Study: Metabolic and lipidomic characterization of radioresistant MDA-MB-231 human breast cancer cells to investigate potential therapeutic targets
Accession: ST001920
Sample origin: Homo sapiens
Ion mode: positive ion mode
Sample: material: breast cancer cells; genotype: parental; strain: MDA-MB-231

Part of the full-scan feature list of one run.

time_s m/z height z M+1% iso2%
50 1045.6 1.6e4 - - -
50 758.9 3.1e4 - - -
50 610.2 2.7e4 - - -
50 775.6 1.9e4 - - -
50 840.5 1.5e4 - - -
50 944.2 1.5e4 1 88 -
50 810.6 2.3e4 - - -
50 825.9 2.0e4 1 71 -
50 1168.4 2.0e4 - - -
50 721.6 2.0e4 - - -
50 833.6 1.9e4 - - -
50 1033.8 1.9e4 - - -
50 612.3 1.7e4 - - -
50 793.9 1.7e4 - - -
50 1026.9 1.6e4 - - -
50 895.6 2.3e4 - - -
50 576.4 2.2e4 - - -
50 615.5 1.8e4 - - -
50 632.9 1.7e4 - - -
50 1033.4 1.7e4 - - -
50 508.9 1.7e4 - - -
50 1168.2 1.7e4 - - -
50 703.1 1.7e4 - - -
50 862.7 1.6e4 - - -
50 563.8 1.6e4 - - -
50 684.0 1.5e4 - - -
50 585.5 1.5e4 - - -
50 790.5 2.3e4 - - -
50 985.4 2.2e4 - - -
50 1034.1 2.1e4 - - -
50 834.6 2.0e4 - - -
50 796.6 2.0e4 - - -
50 608.0 1.9e4 - - -
50 565.0 1.7e4 - - -
50 776.4 1.7e4 - - -
50 770.5 1.5e4 1 78 -
50 785.6 3.1e4 - - -
50 783.5 2.5e4 - - -
50 806.0 2.2e4 - - -
50 824.6 2.1e4 - - -
50 617.0 1.9e4 - - -
50 749.4 1.9e4 - - -
50 640.0 1.8e4 - - -
50 774.2 1.8e4 - - -
50 813.6 1.8e4 - - -
50 780.5 1.7e4 - - -
51 532.2 2.6e4 1 49 -
51 833.6 2.2e4 - - -
51 626.8 2.0e4 - - -
51 897.4 1.7e4 - - -
51 598.6 1.5e4 - - -
51 628.8 1.5e4 - - -
51 789.8 3.0e4 - - -
51 817.2 2.6e4 - - -
51 642.6 1.9e4 - - -
51 1013.8 2.8e4 1 47 -
51 808.6 2.5e4 - - -
51 796.8 2.1e4 - - -
51 843.4 1.7e4 - - -
51 828.4 1.5e4 - - -
51 784.7 2.8e4 - - -
51 747.3 1.8e4 - - -
51 791.4 1.6e4 - - -
51 798.0 1.9e4 - - -
51 626.3 1.9e4 - - -
51 600.8 1.7e4 - - -
51 593.8 2.1e4 - - -
51 579.8 1.8e4 - - -
51 896.3 2.0e4 - - -
51 484.9 1.7e4 - - -
51 1032.7 1.6e4 - - -
51 809.0 1.6e4 - - -
51 633.0 1.5e4 - - -
51 590.7 1.5e4 - - -
52 585.1 2.1e4 1 54 -
52 793.1 1.8e4 - - -
52 577.5 1.7e4 - - -
52 960.4 1.7e4 - - -
52 808.0 1.6e4 - - -
52 1040.4 1.5e4 - - -
52 820.7 2.5e4 - - -
52 508.7 2.5e4 - - -
52 810.5 2.4e4 - - -
52 720.0 2.3e4 - - -
52 580.4 1.7e4 - - -
52 1015.1 1.7e4 - - -
52 789.4 3.0e4 - - -
52 746.4 2.7e4 - - -
52 820.8 2.6e4 - - -
52 627.0 2.6e4 - - -
52 734.7 2.5e4 - - -
52 896.7 2.0e4 - - -
52 1034.3 1.9e4 - - -
52 794.6 1.9e4 - - -
52 504.6 1.9e4 1 51 -
52 750.4 1.7e4 - - -
52 565.3 1.5e4 - - -
52 590.4 1.5e4 - - -
52 594.2 3.0e4 - - -
52 735.7 2.2e4 - - -
52 593.2 2.1e4 - - -
52 1169.6 1.8e4 1 80 -
52 822.1 1.6e4 - - -
52 598.8 1.6e4 - - -
52 622.9 1.5e4 - - -
52 580.6 1.5e4 - - -
52 894.8 1.5e4 - - -
52 504.6 1.9e4 1 51 -
52 825.8 1.7e4 1 59 -
52 799.3 1.7e4 - - -
52 795.9 1.6e4 - - -
52 986.4 1.6e4 - - -
52 706.5 2.2e4 - - -
52 578.4 2.9e4 - - -
52 758.0 2.0e4 - - -
52 797.5 1.8e4 - - -
52 606.9 1.6e4 - - -
52 1041.3 1.6e4 1 74 -
52 595.5 2.7e4 - - -
52 1008.3 1.7e4 - - -
52 648.6 1.5e4 - - -
52 563.9 1.5e4 - - -
53 1101.2 2.4e4 - - -
53 895.8 2.2e4 - - -
53 581.1 1.5e4 - - -
53 669.0 1.5e4 - - -
53 718.7 1.5e4 - - -
53 744.5 1.5e4 - - -
53 816.9 2.0e4 - - -
53 1034.3 1.6e4 - - -
53 611.7 1.8e4 - - -
53 823.2 1.7e4 - - -
53 575.7 1.6e4 - - -
53 702.2 1.6e4 - - -
53 794.4 2.0e4 - - -
53 624.0 1.8e4 - - -
53 630.7 1.6e4 - - -
53 609.9 3.0e4 - - -
53 758.2 2.7e4 - - -
53 759.8 2.4e4 - - -
53 593.6 2.0e4 - - -
53 607.3 1.9e4 - - -
53 640.9 1.9e4 - - -
53 842.8 1.7e4 - - -
53 593.1 2.5e4 - - -
53 615.0 2.2e4 1 60 -
53 613.1 2.1e4 - - -
54 718.3 2.3e4 - - -
54 895.5 2.0e4 - - -
54 641.3 1.9e4 - - -
54 1008.5 1.8e4 - - -
54 816.8 3.1e4 - - -
54 1010.1 2.8e4 - - -
54 1008.7 2.0e4 - - -
54 615.2 1.7e4 - - -
54 1014.5 2.6e4 - - -
54 809.5 2.0e4 - - -
54 826.1 1.7e4 - - -
54 692.4 1.7e4 - - -
54 812.6 1.6e4 - - -
54 1168.1 1.5e4 - - -
54 754.5 1.5e4 - - -
54 734.6 2.9e4 - - -
54 817.3 2.8e4 - - -
54 626.1 2.1e4 - - -
54 834.7 2.0e4 - - -
54 564.3 1.9e4 - - -
54 685.2 1.8e4 - - -
54 747.4 1.6e4 - - -
54 784.9 3.1e4 - - -
54 627.3 2.1e4 - - -
54 596.0 2.1e4 - - -
54 607.9 2.0e4 - - -
54 811.6 1.6e4 - - -
54 898.4 1.5e4 - - -
54 532.2 2.5e4 - - -
54 808.8 2.4e4 1 58 -
54 1071.7 2.0e4 - - -
54 1169.2 1.8e4 - - -
54 1040.9 1.6e4 - - -
54 798.4 2.4e4 1 79 -
54 576.7 2.4e4 - - -
54 704.4 2.1e4 1 57 -
54 537.2 1.8e4 - - -
54 734.1 1.8e4 - - -
54 822.1 1.7e4 - - -
54 718.5 2.4e4 - - -
54 1062.0 1.8e4 1 69 -
54 686.3 1.7e4 - - -
54 774.9 1.7e4 - - -
54 792.2 1.6e4 1 72 -
55 612.5 2.4e4 - - -
55 733.7 2.4e4 - - -
55 576.8 2.3e4 - - -
55 622.7 2.0e4 - - -
55 648.9 1.8e4 - - -
55 591.0 1.7e4 - - -
55 598.5 1.7e4 - - -
55 627.8 1.6e4 - - -
55 784.0 1.6e4 - - -
55 1041.5 1.5e4 - - -
55 821.7 1.5e4 - - -
55 1027.7 1.6e4 - - -
55 777.1 1.5e4 - - -
55 687.9 1.5e4 - - -
55 532.1 3.0e4 - - -
55 746.5 2.8e4 - - -
55 579.1 2.7e4 - - -
55 564.3 2.1e4 - - -
55 718.7 2.0e4 - - -
55 616.9 1.9e4 - - -
55 774.9 1.9e4 - - -
55 631.2 1.8e4 - - -
55 623.3 1.7e4 - - -
55 826.5 1.7e4 - - -
55 583.0 1.7e4 - - -
55 1043.3 1.6e4 1 82 -
55 733.2 2.2e4 - - -
55 706.5 2.1e4 1 67 -
55 1036.3 2.0e4 - - -
55 823.5 1.9e4 - - -
55 790.4 1.8e4 - - -
55 1032.9 1.7e4 - - -
55 783.1 1.7e4 - - -
55 575.6 1.6e4 - - -
55 984.4 1.6e4 - - -
55 684.1 1.5e4 - - -
55 836.5 1.5e4 - - -
55 778.4 1.5e4 - - -
55 720.6 2.7e4 1 39 -
55 746.2 1.9e4 - - -
55 1054.5 1.7e4 - - -
55 772.7 1.7e4 - - -
55 792.8 1.5e4 - - -
55 782.6 2.8e4 - - -
55 626.8 2.5e4 - - -
55 758.1 2.4e4 - - -
55 748.5 2.1e4 - - -
55 822.7 2.0e4 - - -
55 835.1 1.9e4 - - -
55 1168.4 1.8e4 - - -
55 586.2 1.8e4 - - -
55 1071.2 1.5e4 - - -
55 522.7 1.5e4 - - -
55 578.5 3.0e4 - - -
55 608.3 2.7e4 - - -
55 612.1 2.2e4 - - -
55 768.4 2.2e4 - - -
55 577.8 2.1e4 - - -
55 721.4 2.1e4 - - -
55 834.1 1.9e4 - - -
55 744.5 1.6e4 - - -
55 827.7 1.6e4 - - -
55 844.0 1.6e4 - - -
55 1032.2 1.5e4 - - -
55 822.7 1.5e4 - - -
56 785.0 2.9e4 - - -
56 579.6 2.4e4 - - -
56 732.0 2.3e4 - - -
56 633.0 1.8e4 - - -
56 719.5 1.7e4 - - -
56 643.0 1.6e4 - - -
56 780.4 1.6e4 - - -
56 585.4 1.5e4 - - -
56 843.5 1.5e4 - - -
56 814.9 2.5e4 - - -
56 1013.9 2.5e4 - - -
56 1014.6 2.5e4 1 50 -
56 768.6 2.5e4 - - -
56 772.3 2.0e4 - - -
56 762.8 2.0e4 - - -
56 633.4 1.8e4 - - -
56 591.6 1.6e4 - - -
56 843.1 1.6e4 - - -
56 627.9 1.5e4 - - -
56 782.6 2.4e4 - - -
56 703.4 2.4e4 - - -
56 832.6 2.2e4 - - -
56 797.5 1.9e4 - - -
56 607.4 1.8e4 - - -
56 808.2 1.5e4 - - -
56 508.9 2.2e4 - - -
56 584.5 1.6e4 - - -
56 611.8 2.6e4 - - -
56 790.6 2.4e4 - - -
56 686.1 1.8e4 - - -
56 747.7 1.7e4 - - -
56 744.5 1.7e4 - - -
56 622.9 1.6e4 - - -
56 1169.2 1.5e4 - - -
56 563.1 3.0e4 - - -
56 625.0 2.5e4 - - -
56 532.0 1.9e4 - - -
56 523.1 1.7e4 - - -
56 834.5 1.9e4 - - -
56 615.2 1.9e4 - - -
56 615.0 1.8e4 - - -
56 836.6 1.7e4 - - -
56 831.9 1.7e4 - - -
56 986.2 2.0e4 1 58 -
56 606.8 1.8e4 - - -
56 730.6 1.5e4 - - -
57 640.9 2.0e4 - - -
57 835.5 1.8e4 - - -
57 608.3 2.2e4 - - -
57 896.4 1.6e4 - - -
57 817.1 2.9e4 - - -
57 775.0 2.2e4 - - -
57 592.2 2.0e4 - - -
57 592.9 2.8e4 - - -
57 812.8 1.5e4 - - -
57 794.8 1.5e4 - - -
57 617.1 1.5e4 - - -
57 706.5 2.2e4 1 53 -
57 815.1 2.5e4 - - -
57 759.7 2.5e4 - - -
57 616.5 1.9e4 - - -
57 808.9 1.8e4 - - -
57 824.2 1.7e4 - - -
57 1168.3 1.6e4 1 84 -
57 776.9 1.6e4 - - -
57 585.1 3.0e4 - - -
57 798.6 2.3e4 - - -
57 777.2 1.9e4 - - -
57 824.9 1.6e4 - - -
57 1033.3 1.6e4 - - -
57 722.4 1.5e4 - - -
57 719.9 2.8e4 - - -
57 612.5 1.8e4 - - -
57 795.4 1.6e4 - - -
57 809.6 1.5e4 - - -
58 1009.6 2.7e4 - - -
58 1010.0 2.5e4 - - -
58 985.2 2.4e4 - - -
58 704.5 2.3e4 - - -
58 576.3 2.0e4 - - -
58 833.2 1.8e4 - - -
58 1036.1 1.7e4 - - -
58 537.2 1.7e4 - - -
58 625.6 1.5e4 - - -
58 1036.0 2.1e4 - - -
58 813.6 1.5e4 - - -
58 1035.2 1.5e4 - - -
58 639.0 1.5e4 - - -
58 734.8 1.9e4 - - -
58 944.2 1.8e4 1 65 -
58 1040.3 1.6e4 - - -
58 639.3 1.5e4 - - -
58 810.5 2.1e4 - - -
58 773.1 2.0e4 - - -
58 832.4 2.0e4 - - -
58 792.5 1.8e4 - - -
58 593.0 3.1e4 - - -
58 759.3 2.9e4 - - -
58 721.5 2.6e4 - - -
58 641.1 2.2e4 - - -
58 986.4 1.9e4 - - -
58 835.6 1.8e4 - - -
58 1041.6 1.5e4 1 103 -
58 504.6 1.5e4 - - -
58 578.3 2.9e4 - - -
58 772.7 2.1e4 - - -
58 776.3 2.0e4 - - -
58 782.5 2.5e4 - - -
58 563.5 2.2e4 - - -
58 703.6 2.2e4 - - -
58 608.2 2.0e4 - - -
58 706.6 1.8e4 - - -
58 796.8 2.1e4 - - -
59 578.7 3.0e4 - - -
59 610.0 2.9e4 - - -
59 594.2 2.7e4 - - -
59 614.9 1.8e4 1 62 -
59 835.1 1.6e4 1 66 -
59 730.7 1.6e4 - - -
59 812.5 1.5e4 - - -
59 1009.4 3.0e4 - - -
59 754.5 2.1e4 - - -
59 685.1 1.8e4 - - -
59 896.1 1.5e4 - - -
59 817.9 2.5e4 - - -
59 627.3 2.1e4 1 61 -
59 577.0 1.8e4 - - -
59 792.2 1.8e4 - - -
59 1028.6 1.7e4 - - -
59 1062.3 1.6e4 - - -
59 763.5 1.5e4 - - -
59 720.1 2.1e4 - - -
59 613.3 1.7e4 - - -
59 822.5 1.7e4 - - -
59 735.5 1.5e4 - - -
59 630.8 1.5e4 - - -
59 817.5 2.6e4 - - -
59 832.7 2.3e4 - - -
59 625.7 1.7e4 - - -
59 624.3 1.6e4 - - -
59 612.4 1.5e4 - - -
59 810.6 2.1e4 - - -
59 806.4 2.0e4 - - -
59 1014.0 2.0e4 - - -
